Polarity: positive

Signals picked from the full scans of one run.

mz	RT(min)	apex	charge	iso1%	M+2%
564.552	16.03	2.0e2	-	-	-
532.451	16.04	1.8e2	-	-	-
614.515	16.05	2.0e2	-	-	-
531.420	16.06	2.6e2	-	-	-
312.317	16.06	1.5e2	-	-	-
619.613	16.07	1.9e2	-	-	-
522.501	16.07	1.6e2	-	-	-
311.315	16.08	1.0e3	1	17	-
310.741	16.08	1.9e2	-	-	-
293.287	16.08	1.7e2	-	-	-
410.239	16.08	1.7e2	1	39	-
310.295	16.08	2.1e3	-	-	-
620.619	16.08	1.8e2	-	-	-
592.577	16.08	1.5e2	-	-	-
570.472	16.09	1.8e2	-	-	-
482.429	16.11	2.0e2	-	-	-
566.568	16.12	1.8e2	-	-	-
578.567	16.14	1.9e2	-	-	-
594.594	16.14	1.4e2	-	-	-
606.601	16.15	1.5e2	-	-	-
592.586	16.19	1.6e2	-	-	-
454.386	16.19	1.5e2	-	-	-
336.324	16.22	9.6e2	-	-	-
337.332	16.23	3.0e2	1	33	-
319.302	16.23	2.5e2	1	26	-
576.551	16.25	1.4e2	-	-	-
604.583	16.26	1.4e2	-	-	-
614.503	16.27	2.0e2	-	-	-
526.438	16.27	1.8e2	-	-	-
592.581	16.28	1.6e2	-	-	-
572.466	16.29	1.8e2	-	-	-
628.201	16.30	2.3e2	-	-	-
410.357	16.30	1.7e2	-	-	-
578.568	16.35	1.6e2	-	-	-
608.302	16.35	2.4e3	1	25	7
1213.593	16.35	4.0e2	1	72	32
655.282	16.35	2.1e2	1	46	-
629.277	16.35	1.9e2	-	-	-
639.290	16.35	1.7e2	1	47	-
607.291	16.36	5.6e3	-	-	-
